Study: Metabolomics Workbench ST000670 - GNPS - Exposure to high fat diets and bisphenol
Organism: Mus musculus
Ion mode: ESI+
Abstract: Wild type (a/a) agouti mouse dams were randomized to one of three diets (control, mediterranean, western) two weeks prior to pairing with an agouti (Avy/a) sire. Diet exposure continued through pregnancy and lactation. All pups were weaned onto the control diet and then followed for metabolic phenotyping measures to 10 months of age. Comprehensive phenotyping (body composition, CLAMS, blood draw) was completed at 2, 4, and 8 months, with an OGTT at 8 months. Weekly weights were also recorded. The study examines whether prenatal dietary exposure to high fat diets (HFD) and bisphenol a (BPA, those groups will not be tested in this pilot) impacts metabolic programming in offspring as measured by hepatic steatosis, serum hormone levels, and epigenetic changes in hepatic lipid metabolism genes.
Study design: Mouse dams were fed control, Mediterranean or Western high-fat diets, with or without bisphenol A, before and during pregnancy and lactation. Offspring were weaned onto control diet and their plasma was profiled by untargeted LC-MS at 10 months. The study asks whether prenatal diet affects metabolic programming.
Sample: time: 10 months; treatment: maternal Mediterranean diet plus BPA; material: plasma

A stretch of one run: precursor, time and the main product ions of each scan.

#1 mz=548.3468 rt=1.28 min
m/e = 494.3235 548.3499 184.0729 505.2320 476.3119 186.0768 530.3400 185.0762 487.2217 187.0798 311.2555
height = 999 725 353 128 115 72 56 47 25 22 21

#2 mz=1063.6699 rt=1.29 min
m/e = 1063.6665 544.3391 520.3392 184.0732 1060.2531 623.4384 647.4388 502.3284 526.3278
height = 999 139 134 20 18 10 10 9 8

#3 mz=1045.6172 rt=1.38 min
m/e = 544.3387 1045.6234 520.3384 184.0730 526.3280
height = 999 723 428 101 45

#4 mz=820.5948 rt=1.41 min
m/e = 820.5974 618.3069 618.1807 635.3839 558.2875 133.0852 502.2599 559.1694 542.3228 177.1117 523.3489 499.2187 803.5725 817.9459 678.2390 221.1356 473.1954 591.3664 353.2174 337.2058 89.0596 309.1935
height = 999 201 119 102 57 30 22 21 21 20 14 12 11 10 10 7 7 6 6 6 5 5

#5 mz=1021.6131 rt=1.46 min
m/e = 520.3391 776.5733 544.3387 496.3383 591.3577 502.3347 184.0724 519.3233 518.3210 526.3426 543.3245
height = 999 385 248 62 50 47 28 27 26 23 20

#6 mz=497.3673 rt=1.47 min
m/e = 184.0736 185.0764 479.3323 124.9996
height = 999 311 68 37

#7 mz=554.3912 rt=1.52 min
m/e = 496.3402 534.2956 184.0732 554.3922 475.2211 478.3282 518.3196 459.2454
height = 999 324 271 96 88 37 23 22

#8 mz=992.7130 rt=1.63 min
m/e = 496.3384 497.3423 989.4888 184.0731 600.4421 479.3320 478.3283 599.4382 511.3577
height = 999 965 140 128 117 96 95 77 30

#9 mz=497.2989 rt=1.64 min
m/e = 184.0734 479.3324 185.0762 104.1078 105.1110 125.0001 314.2773 495.7564 86.0977 420.2573 478.3294 258.1097 313.2739 166.0619 60.0829 87.1006
height = 999 751 466 256 109 107 102 78 65 45 43 40 33 24 22 21

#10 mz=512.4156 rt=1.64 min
m/e = 512.4151 327.2014 184.0735 133.0856 185.0756 497.3412 495.3874 479.3314 89.0604 177.1115 124.9991 314.2765 283.1725 221.1385 239.1495 420.2574 510.7724
height = 999 549 406 161 145 132 104 80 69 64 55 42 20 18 17 15 13

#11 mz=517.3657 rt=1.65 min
m/e = 517.3705 512.4155 327.2003 495.3861 459.2474 177.1108 515.7129 497.3405 283.1740 104.1075
height = 999 298 147 40 27 13 8 7 7 6

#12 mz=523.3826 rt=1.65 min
m/e = 184.0732 185.0759 505.3467 517.3687 124.9995 104.1069
height = 999 233 100 87 32 21

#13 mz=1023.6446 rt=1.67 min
m/e = 496.3390 1023.6425 577.3679 570.3549 478.3290
height = 999 546 154 21 21

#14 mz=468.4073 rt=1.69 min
m/e = 283.1750 451.3622 426.3582 133.0856 177.1119 89.0604 239.1483 195.1221
height = 999 241 206 194 110 106 27 24

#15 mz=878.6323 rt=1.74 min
m/e = 878.6371 184.0735 522.3549 504.3437 679.4106 125.0006 339.2890 445.2722 133.0851 861.6050 177.1117 258.1105
height = 999 688 151 147 84 81 70 25 23 20 17 14

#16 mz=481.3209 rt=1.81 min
m/e = 339.2885 340.2924 462.2993 463.2999 308.2921 309.2985 424.3615 407.3361 419.2569 155.0109 62.0624 420.2571 265.2529
height = 999 556 205 177 80 61 57 32 31 30 22 22 21

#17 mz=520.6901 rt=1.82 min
m/e = 184.0731 510.3553 502.3278 104.1071 461.2552 492.3405 125.0005 327.2865
height = 999 766 53 52 50 48 47 26

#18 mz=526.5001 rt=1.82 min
m/e = 524.3619 184.0734 185.0762 506.3521 186.0773 339.2896 447.2752 508.3538
height = 999 351 174 167 142 23 21 21

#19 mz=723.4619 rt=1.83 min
m/e = 723.4667 658.5094 459.2816 541.3317 177.1137 133.0855 641.4842 617.1846 415.2549
height = 999 331 105 24 14 11 11 10 7

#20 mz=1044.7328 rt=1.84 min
m/e = 522.3560 523.3599 504.3456 1041.3572 184.0730 625.4557
height = 999 481 57 55 54 45

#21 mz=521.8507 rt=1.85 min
m/e = 184.0737 504.3451 104.1083 339.2899 125.0000 86.0978 258.1100 445.2715
height = 999 440 216 59 57 36 30 23

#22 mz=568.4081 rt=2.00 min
m/e = 510.3566 531.3875 184.0732 568.4080 492.3445
height = 999 199 118 96 54

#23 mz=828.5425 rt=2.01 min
m/e = 510.3547 828.5416 184.0734 492.3452 568.4071 532.3358 548.3090
height = 999 608 135 82 54 49 38

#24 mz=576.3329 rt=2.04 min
m/e = 576.3282 531.2720 548.3694 119.0853 184.0727 548.3098 397.2002 263.1264 530.3596 133.0642 411.1777 489.2339 520.3375 307.1173 88.1120 235.1470 135.0795
height = 999 734 579 309 184 145 103 103 72 61 58 57 40 39 35 22 17

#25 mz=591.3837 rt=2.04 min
m/e = 591.3857 576.3297 576.4155 531.2726 59.0626 533.3408 263.1281 397.2016 520.3405 532.2750 411.1729 307.1117 119.0854 577.5406
height = 999 149 126 97 17 12 12 11 10 9 7 7 6 6

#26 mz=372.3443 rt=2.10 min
m/e = 283.2627 372.3485 352.3203 335.2921 317.2833 352.1884 355.1172 165.1659 355.3167
height = 999 943 637 355 62 50 29 21 21

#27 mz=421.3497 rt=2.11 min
m/e = 283.2628 372.3467 335.2980 352.3207 239.1449 353.1850 355.1066 133.0845 317.2860 239.1622 275.2161 312.2318
height = 999 893 290 288 61 54 50 33 27 26 25 20

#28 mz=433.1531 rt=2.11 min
m/e = 433.1542 377.0888 321.0293 335.1772 223.0522 279.1143 147.1153 244.9985 283.2621 372.3500 271.2036 147.0210 215.1408 57.0724 352.3196 159.0816 335.2999 165.0289 241.0627 193.0452 151.0144 239.1480
height = 999 331 131 78 78 73 71 64 60 58 42 32 31 25 21 20 14 14 13 13 13 12

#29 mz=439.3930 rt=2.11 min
m/e = 239.1490 240.1522 422.3557 433.1529 133.0854 89.0604 377.0929 134.0888 177.1115 321.0298 335.1804 178.1149 90.0646 223.0537 279.1134 195.1220 151.0966 337.2038 88.1124 271.2079
height = 999 759 633 466 277 171 164 107 89 80 42 38 38 34 31 26 25 24 23 22

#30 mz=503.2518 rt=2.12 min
m/e = 443.3335 484.4121 285.1797 467.3864 284.1801 283.1791 503.2533 484.3612 447.1920 133.0858 313.1190 241.1511 439.3802 284.2005 484.3069 422.3531 501.7433 369.1812
height = 999 712 242 215 173 109 97 74 51 40 40 39 38 31 28 26 25 21

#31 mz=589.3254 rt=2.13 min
m/e = 589.3270 553.2557 59.0629 587.4440 419.1826
height = 999 258 155 8 8

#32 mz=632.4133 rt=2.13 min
m/e = 630.3777 589.3250 102.1279 531.2698 553.2494 397.1977 533.2728 630.2693 101.1081 119.0845 411.1828 263.1276 532.2707
height = 999 613 608 251 68 48 43 39 30 28 25 24 24

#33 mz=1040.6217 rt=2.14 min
m/e = 510.3556 804.6020 1040.6206 591.3557 509.3802 553.2570 508.3759 632.3933
height = 999 361 161 42 35 27 23 22

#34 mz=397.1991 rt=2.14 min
m/e = 119.0857 397.2043 352.3195 263.1280 335.2923 314.2022 332.2247 133.0683 207.0986 331.2138 135.0822 317.2844 199.1101 198.1255 156.0934 83.0487 197.1255 81.0677 71.1000
height = 999 961 515 149 144 127 116 110 92 72 64 57 45 45 30 29 22 22 20

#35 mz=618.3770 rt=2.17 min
m/e = 618.3777 569.2283 88.1132 531.2723 559.1681 119.0855
height = 999 419 260 35 21 11

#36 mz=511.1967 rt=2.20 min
m/e = 511.1985 455.1358 399.3053 184.0730 493.3485 185.0762 104.1070 422.3831 473.1458
height = 999 270 101 58 22 17 14 9 7

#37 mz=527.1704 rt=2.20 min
m/e = 184.0736 527.1729 524.3708 124.9994 510.1903 506.3625 185.0762 186.0768
height = 999 189 135 77 36 35 33 25

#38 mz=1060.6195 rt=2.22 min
m/e = 530.3710 531.2735 716.5517 1036.5142 548.2996 547.3585 546.3541 548.3581 471.2974 397.2010 503.3018 571.2331
height = 999 365 192 108 92 62 59 48 37 29 27 25

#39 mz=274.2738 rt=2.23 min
m/e = 274.2715 257.2629 173.1284 89.0459 57.0756 216.0980
height = 999 360 115 71 56 37

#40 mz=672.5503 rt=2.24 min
m/e = 459.2804 562.3267 133.0860 613.3484 489.3546 177.1124 503.2525 552.4383 655.4988 89.0605 415.2540 221.1384 313.2053 612.4579 371.2295 331.2171 314.2086 265.1652 670.3734 332.2200
height = 999 514 250 238 168 150 137 116 96 82 48 46 39 38 36 29 28 27 27 25

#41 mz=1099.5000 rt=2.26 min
m/e = 546.3533 569.2299 1076.6216 487.2783 1099.4985
height = 999 207 205 135 54

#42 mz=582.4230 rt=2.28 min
m/e = 524.3715 532.2762 184.0733 582.4253 549.3663 487.2804 549.3072 490.2941 546.3525 506.3604 398.2054 341.3035
height = 999 396 361 116 66 50 43 39 35 28 26 20

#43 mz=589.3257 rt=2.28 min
m/e = 589.3278 524.3704 59.0627 184.0732 532.2765 582.4189 506.3607 549.3588 531.2718 546.3497 582.2953
height = 999 403 165 129 49 43 30 16 11 11 9

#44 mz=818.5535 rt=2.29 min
m/e = 628.4991 818.5606 415.2539 616.1812 133.0859 611.4717 177.1125 546.3486 626.4820 487.2752 506.2927
height = 999 844 306 51 43 38 37 35 22 22 21

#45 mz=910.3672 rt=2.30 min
m/e = 910.3685 672.1400 824.5744 546.3533 818.5577 610.1434 487.2776 690.1437 628.5016 465.2364 654.1324 824.4868 562.3231
height = 999 509 182 179 88 54 48 41 27 24 21 16 16

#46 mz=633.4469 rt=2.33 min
m/e = 633.4556 584.4745 616.1775 371.2289 526.3816 498.1537 567.4468 133.0854 177.1125 571.1839 617.1799 557.1569 327.2019 573.4087 283.1759
height = 999 339 169 109 24 17 16 15 13 13 12 11 9 9 8

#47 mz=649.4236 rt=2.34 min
m/e = 649.4290 633.4545 616.1793 584.4705 633.1822 571.1797
height = 999 893 148 39 25 18

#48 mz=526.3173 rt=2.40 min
m/e = 184.0735 508.3665 185.0764 186.0779 104.1080 506.3593 124.9999 341.3048 105.1113 524.3685 524.6948 343.3112 86.0976 507.3622
height = 999 402 289 184 170 75 71 61 59 42 33 28 27 23

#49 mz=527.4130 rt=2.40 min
m/e = 184.0729 185.0763 186.0777 509.3696 508.3668 104.1073 105.1111 187.0814 125.0000 343.3113 507.3613 342.3066 449.2915
height = 999 506 479 364 253 161 71 66 63 58 42 36 30

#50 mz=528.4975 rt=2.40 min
m/e = 184.0724 186.0768 509.3684 185.0759 526.3777 187.0814 510.3736 508.3719 104.1074 342.3085 105.1113 343.3148 124.9989 450.3051 526.6978 186.0992 344.3210 345.3160 127.0040
height = 999 752 747 665 472 283 243 210 114 108 75 71 53 52 48 48 45 39 37

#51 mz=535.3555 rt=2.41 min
m/e = 528.3814 527.3803 524.3688 184.0738 487.2833 186.0774 104.1070 506.3593 509.3729 525.3696 341.3047 510.3687 187.0789 185.0766 508.3549 526.3901 525.7214 506.3404 526.3739 508.3205 535.3585 163.0157
height = 999 916 698 193 163 121 119 113 101 72 64 62 62 62 52 50 45 33 32 29 25 24

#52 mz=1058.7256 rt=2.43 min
m/e = 1047.7352 1058.7223 524.3703 1048.7369 546.3524 550.3839 184.0728 525.3694
height = 999 347 238 189 120 103 36 27

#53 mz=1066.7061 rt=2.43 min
m/e = 1066.7115 1058.7218 1059.2234 1047.7357 805.0293 524.3707 538.3868 982.5790 535.3579 1048.7413 546.3520 545.3420
height = 999 362 188 48 20 17 14 12 10 8 8 8

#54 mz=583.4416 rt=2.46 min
m/e = 525.3738 219.1738 524.3704 184.0725 507.3622 185.0761
height = 999 376 114 96 55 21

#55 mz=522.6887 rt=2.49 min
m/e = 517.3498 184.0732 504.3443 477.2296 104.1075 506.3569 124.9991 495.2358 339.2895 478.2274
height = 999 581 143 139 78 44 26 26 25 23

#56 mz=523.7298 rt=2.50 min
m/e = 184.0738 506.3611 104.1082 341.3048 124.9997 86.0977 258.1105 447.2865
height = 999 425 201 55 52 31 25 23

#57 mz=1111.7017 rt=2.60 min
m/e = 581.2421 525.1799 637.3042 546.3520 393.0863 337.0237 469.1175 1111.7029
height = 999 511 368 253 181 160 118 70

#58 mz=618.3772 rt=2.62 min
m/e = 553.2559 618.3760 88.1129 553.3966 559.1690 531.2760 419.1783 119.0862
height = 999 441 152 124 105 87 40 28

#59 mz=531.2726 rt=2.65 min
m/e = 531.2739 119.0859 413.3233 133.0649 397.2012 263.1290 411.1809 307.1175 235.1482 243.1006 135.0803
height = 999 580 180 107 90 81 62 40 23 18 17

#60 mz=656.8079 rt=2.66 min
m/e = 639.3116 583.2477 637.3048 640.3137 581.2423 582.2455 531.2733 527.1868 584.2512 638.3085 526.1812 654.3317 576.3328
height = 999 353 305 215 95 89 76 74 59 49 42 41 21

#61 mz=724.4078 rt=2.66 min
m/e = 724.4079 88.1131 675.2593 583.2495 639.3126 637.3023 659.2835 615.1849 88.0760 581.2375 722.0861 656.8129
height = 999 232 153 11 11 10 10 9 8 8 6 6

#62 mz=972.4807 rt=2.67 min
m/e = 637.3029 654.3300 972.4815 638.3113 581.2419 655.3348
height = 999 372 277 189 152 54

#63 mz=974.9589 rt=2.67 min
m/e = 637.3051 659.2871 974.9623 638.3097 581.2422 654.3307 639.3109 660.2880 640.3107 972.4833 655.3331 582.2447 525.1794
height = 999 444 235 200 174 139 74 52 44 38 34 31 20
